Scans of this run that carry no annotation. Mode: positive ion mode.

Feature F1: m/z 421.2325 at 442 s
80.949 37
120.964 39
146.980 522
147.986 36
164.993 43
203.045 115
221.055 273
285.111 71
321.144 660
322.146 122
419.183 740
421.233 999

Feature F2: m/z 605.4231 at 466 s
125.095 51
567.305 47
605.422 999

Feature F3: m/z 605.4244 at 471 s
216.920 55
355.213 50
373.227 73
605.423 999

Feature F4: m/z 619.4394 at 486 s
125.990 49
204.971 29
270.981 24
274.928 27
289.945 45
290.929 25
291.938 40
311.950 28
331.956 92
333.947 27
351.961 66
353.964 32
371.972 27
373.962 36
393.971 226
395.971 32
413.977 115
415.973 93
455.989 138
457.978 32
475.995 161
477.990 294
478.977 32
540.007 795
541.012 91
558.018 227
559.024 27
619.439 999

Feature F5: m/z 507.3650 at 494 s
151.147 129
175.149 90
273.184 96
339.251 999
340.253 190
345.239 89
375.174 88
453.218 315
454.215 156
461.364 97
505.308 87
505.352 410
507.369 826

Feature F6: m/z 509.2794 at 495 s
209.079 18
227.120 23
339.249 200
340.251 51
453.217 105
454.221 39
507.324 31
507.365 90
509.280 999

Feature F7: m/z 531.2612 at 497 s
231.095 11
303.182 10
319.106 14
331.187 8
361.231 43
376.172 8
431.234 12
529.311 9
529.353 11
531.261 999

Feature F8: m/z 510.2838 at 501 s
227.124 350
339.248 305
340.250 118
453.219 389
507.368 113
510.284 999

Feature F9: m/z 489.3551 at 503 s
121.100 61
135.118 142
153.125 150
161.135 54
165.126 52
171.137 62
189.162 55
199.153 57
263.047 386
265.049 51
281.243 61
319.109 685
320.112 169
375.170 682
376.179 194
431.232 102
451.305 87
487.354 158
489.354 999

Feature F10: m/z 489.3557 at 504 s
111.045 48
133.102 47
263.046 217
264.048 53
319.110 431
320.119 114
343.218 50
371.255 73
375.173 361
376.176 76
431.235 60
451.296 70
487.339 155
489.355 999

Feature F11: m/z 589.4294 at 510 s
519.259 44
587.551 476
589.430 999

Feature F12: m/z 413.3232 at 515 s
90.976 35
343.217 48
345.234 103
413.324 999

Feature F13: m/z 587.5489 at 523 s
145.099 56
200.955 59
531.301 47
585.406 64
587.550 999

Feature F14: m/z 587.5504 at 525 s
135.001 80
531.317 75
541.292 59
585.346 57
585.395 115
587.550 999

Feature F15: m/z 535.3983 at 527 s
107.087 48
109.104 48
133.099 65
135.116 71
218.198 46
219.141 43
283.190 68
284.190 42
339.249 999
340.252 253
341.252 55
532.362 52
533.311 50
533.385 143
535.396 280

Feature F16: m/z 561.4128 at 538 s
123.043 5
209.075 6
271.116 6
281.170 18
282.279 43
283.190 11
299.305 10
301.211 170
302.214 171
303.217 27
309.327 6
310.311 29
327.340 5
337.236 39
339.250 25
543.399 21
544.411 7
558.321 5
558.389 17
559.338 10
559.407 80
559.511 12
561.412 999

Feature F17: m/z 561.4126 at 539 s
140.066 21
197.084 13
203.022 11
209.078 16
281.171 21
281.298 12
282.175 11
282.279 77
283.189 44
299.306 23
301.210 19
302.214 29
303.218 20
309.324 13
310.313 65
327.339 25
337.236 42
339.250 104
340.253 24
543.410 17
544.410 14
558.407 20
559.129 50
559.251 11
559.292 17
559.410 201
559.521 31
561.412 999

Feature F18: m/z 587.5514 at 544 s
217.102 20
269.146 21
337.237 26
361.232 999
362.234 219
363.236 50
567.396 46
585.405 140
587.550 850

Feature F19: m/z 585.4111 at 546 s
123.041 24
208.892 22
269.150 51
315.191 24
361.232 999
362.234 215
567.391 22
585.408 153

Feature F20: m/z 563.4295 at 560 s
80.946 37
95.084 60
184.892 53
247.167 44
281.164 41
281.293 199
282.279 999
283.188 206
283.284 151
284.191 46
299.306 175
309.325 254
310.310 973
311.315 204
327.338 177
337.233 42
339.250 496
340.253 97
560.130 43
560.403 43
561.124 52
561.405 118
563.431 384

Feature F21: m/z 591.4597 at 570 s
95.084 80
109.100 104
121.099 73
184.890 84
219.101 56
275.199 74
277.214 75
301.149 81
305.242 56
309.202 56
310.307 54
311.221 234
339.252 333
340.252 99
559.469 85
575.461 61
587.549 58
588.550 999
589.404 64
589.440 202
589.552 282
591.457 501

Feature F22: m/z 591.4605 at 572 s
95.083 21
123.040 31
181.081 25
197.076 36
275.198 37
301.145 30
309.204 30
311.218 132
339.250 436
340.252 105
341.258 21
587.541 50
588.553 999
589.408 53
589.438 60
589.556 235
591.459 552

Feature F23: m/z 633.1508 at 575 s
123.081 11
223.062 32
223.088 17
224.064 19
235.129 12
255.120 14
283.263 21
287.006 14
299.060 17
300.065 13
301.064 13
311.297 14
323.145 17
329.244 40
355.068 14
356.076 17
357.067 62
372.098 12
447.340 15
563.368 12
630.469 16
631.456 27
631.495 31
633.150 999

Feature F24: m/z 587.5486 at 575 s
123.044 48
181.082 22
184.889 19
197.077 43
209.078 49
211.091 20
225.105 19
227.114 21
271.145 23
299.138 666
300.142 133
329.159 23
587.551 999

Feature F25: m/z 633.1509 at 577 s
225.037 30
293.171 19
309.137 30
331.098 24
355.061 30
357.067 49
361.029 33
631.438 27
631.497 20
633.149 999

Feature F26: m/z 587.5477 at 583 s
184.887 115
299.139 189
585.405 60
587.550 999

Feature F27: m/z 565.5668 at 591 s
184.889 184
242.844 69
281.292 240
282.280 999
283.280 221
299.305 341
309.325 170
310.311 938
311.316 146
327.337 125
328.339 54
562.406 61
563.305 52
563.373 118
565.571 61

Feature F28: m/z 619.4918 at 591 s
125.991 42
168.001 34
287.947 39
289.941 81
290.925 53
309.952 43
331.951 118
337.235 89
339.251 920
340.253 268
351.958 114
353.955 44
373.967 34
391.975 34
393.970 205
413.977 101
415.974 149
455.986 152
457.980 97
475.992 252
477.990 402
494.008 39
520.004 34
540.007 969
541.005 66
558.018 288
617.477 180
619.492 999

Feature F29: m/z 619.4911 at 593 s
184.887 56
269.938 91
274.932 43
289.943 99
291.939 43
309.948 42
331.953 151
333.951 41
337.233 108
339.250 801
340.253 129
351.957 132
353.958 55
373.964 70
393.972 304
411.979 46
413.974 190
415.972 89
455.985 133
457.983 74
475.993 215
477.988 335
478.989 46
540.007 999
541.008 96
558.018 399
617.472 170
619.492 945

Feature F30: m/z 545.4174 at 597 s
80.947 108
184.888 324
265.180 501
298.347 190
543.417 120
545.414 999

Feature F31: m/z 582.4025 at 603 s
80.947 61
96.921 61
184.886 61
242.844 61
283.264 64
284.811 57
299.142 135
369.195 53
443.316 66
578.661 54
579.665 216
580.671 59
582.403 999

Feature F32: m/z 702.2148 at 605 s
206.895 106
223.062 345
224.062 72
225.045 106
266.999 89
281.053 187
284.808 65
285.009 305
287.002 93
297.081 80
298.077 68
299.059 452
337.161 77
341.017 141
342.013 148
355.070 999
356.069 364
357.068 177
359.027 322
360.016 78
361.020 78
371.100 203
372.100 100
373.089 108
375.074 75
429.086 136
430.095 101
445.123 88

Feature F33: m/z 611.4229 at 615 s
80.947 73
123.044 51
165.050 54
184.891 55
283.258 123
284.812 111
353.167 62
355.071 95
609.367 59
611.424 999

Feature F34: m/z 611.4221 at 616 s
181.080 57
211.090 49
242.846 63
283.262 92
284.812 59
611.426 999

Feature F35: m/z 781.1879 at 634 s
74.049 12
223.061 14
225.040 11
225.060 25
226.044 15
268.997 10
281.050 11
285.014 22
286.010 25
287.002 14
299.058 43
300.059 13
301.061 20
342.774 11
355.069 49
356.069 27
357.068 58
358.069 19
359.024 21
360.023 18
361.025 33
371.102 14
372.098 17
373.097 18
374.097 12
429.085 14
431.091 24
781.188 999

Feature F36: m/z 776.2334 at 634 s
147.061 60
207.031 63
223.062 226
225.050 84
266.999 65
281.049 175
282.053 103
285.011 142
297.086 89
299.062 416
300.063 221
301.057 99
341.022 150
342.014 66
355.068 999
356.071 395
357.067 314
359.027 357
360.030 103
371.102 377
372.104 111
415.039 97
429.087 281
430.089 92
431.088 71
445.118 160
446.122 77
504.106 63

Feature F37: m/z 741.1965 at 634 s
147.063 204
149.043 380
167.054 295
207.030 164
221.082 189
225.043 231
226.041 92
239.094 324
241.097 93
281.050 633
282.050 162
283.036 104
299.060 999
300.062 276
301.057 259
341.018 311
342.022 88
343.015 100
344.974 140
346.976 99
355.069 318
359.027 497
360.025 176
361.029 118
415.035 291
417.032 145
429.091 132
503.110 96

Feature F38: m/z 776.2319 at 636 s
73.046 87
149.045 143
167.054 67
190.898 53
223.063 221
225.040 90
267.118 56
281.053 139
282.043 79
284.811 50
285.011 213
297.083 130
299.065 270
300.065 110
341.020 190
355.068 999
356.068 340
357.067 174
359.027 482
360.029 166
361.023 79
371.100 374
372.105 136
373.097 60
429.087 233
430.088 106
431.084 105
445.119 53

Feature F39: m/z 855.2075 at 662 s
190.901 31
223.058 85
226.043 32
281.051 66
283.047 34
285.009 54
299.061 95
300.064 30
301.061 33
302.049 34
341.021 31
342.019 27
343.019 38
355.070 172
356.071 156
357.069 203
358.067 31
359.030 73
360.029 58
361.029 26
371.100 44
372.100 80
373.097 70
430.086 33
431.095 51
432.083 31
447.116 39
855.205 999

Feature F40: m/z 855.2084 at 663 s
123.039 37
190.903 37
223.069 43
268.996 37
281.050 45
283.051 38
285.011 51
299.063 123
300.062 82
301.055 40
341.019 39
342.013 37
343.015 40
355.071 229
356.070 166
357.069 197
358.068 58
359.027 102
360.025 55
361.029 93
371.100 65
372.104 68
373.099 80
429.094 42
430.089 42
431.085 88
447.119 46
855.207 999

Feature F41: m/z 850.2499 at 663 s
123.040 51
149.043 83
167.055 51
223.063 288
224.061 53
225.044 47
239.093 65
266.998 63
281.049 139
285.010 154
297.080 63
299.062 195
300.064 89
301.060 50
341.019 127
342.017 49
355.069 999
356.069 452
357.069 178
359.032 288
360.024 148
371.102 297
372.103 117
373.080 133
429.092 192
430.094 76
431.090 118
445.115 99

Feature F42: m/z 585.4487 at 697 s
90.976 50
123.041 158
137.056 49
158.965 50
173.017 68
175.032 50
181.081 72
184.887 53
195.095 69
205.081 55
209.075 82
216.924 55
221.113 50
237.107 71
265.116 58
283.120 57
295.150 49
325.164 45
333.171 47
529.382 72
582.269 45
582.397 113
582.499 47
583.378 51
585.447 999

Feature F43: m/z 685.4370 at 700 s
123.039 61
137.055 89
193.081 117
195.097 57
197.076 110
209.077 69
223.094 95
251.123 103
255.113 57
311.125 59
327.144 61
341.155 104
683.432 96
683.524 59
683.569 54
683.631 54
685.435 999

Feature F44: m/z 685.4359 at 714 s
685.437 999

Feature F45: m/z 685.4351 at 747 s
158.963 53
181.074 40
195.098 34
197.077 35
217.043 24
223.101 23
243.952 25
293.134 23
683.310 22
683.351 30
683.438 61
683.622 29
685.436 999

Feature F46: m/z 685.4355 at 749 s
90.977 28
107.965 36
123.040 56
132.985 36
137.054 31
158.963 36
175.031 31
195.102 31
209.072 37
211.093 41
226.951 50
239.091 25
247.103 32
274.916 28
309.171 25
311.143 33
683.347 26
683.448 46
685.435 999

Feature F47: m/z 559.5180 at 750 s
90.976 83
123.040 90
158.963 68
159.037 23
209.078 39
217.098 37
226.951 28
237.108 31
255.117 28
279.119 26
283.111 40
295.155 34
391.167 31
423.227 22
557.355 28
557.482 39
559.518 999

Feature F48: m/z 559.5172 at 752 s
107.965 28
123.038 60
137.056 28
158.965 46
179.063 26
184.981 23
197.079 31
209.076 62
216.921 23
221.116 32
237.110 32
253.103 32
255.120 28
286.987 23
311.147 29
557.425 37
557.503 38
559.516 999

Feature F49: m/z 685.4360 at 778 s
90.975 34
107.967 56
123.037 32
158.963 79
197.076 63
209.076 46
217.081 38
217.103 35
218.914 32
237.108 44
243.939 42
283.115 43
309.161 41
311.115 41
323.154 35
420.781 46
683.429 92
685.433 999

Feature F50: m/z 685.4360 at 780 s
64.974 46
123.038 59
145.899 39
154.091 47
158.961 41
181.082 43
195.097 59
197.078 53
216.921 62
218.920 39
226.950 116
237.107 70
255.116 40
293.172 39
295.147 44
321.148 44
327.146 51
337.159 53
351.177 66
683.317 61
683.432 103
685.434 999

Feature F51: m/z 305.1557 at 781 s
167.991 101
303.138 178
305.155 999

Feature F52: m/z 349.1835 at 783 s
263.127 45
291.161 78
347.136 51
347.169 130
349.182 999

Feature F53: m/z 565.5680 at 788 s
90.976 152
158.962 533
200.950 20
226.950 999
227.953 37
281.294 52
282.279 222
283.283 35
294.938 24
299.304 43
309.326 42
310.311 194
311.313 39
327.335 34
565.574 31

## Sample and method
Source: Homo sapiens
Mass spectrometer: maXis
Preparation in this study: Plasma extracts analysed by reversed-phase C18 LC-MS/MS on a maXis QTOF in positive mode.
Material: blood plasma
Method: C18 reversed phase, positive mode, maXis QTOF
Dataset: ONR - Human-Plasma - QTOF
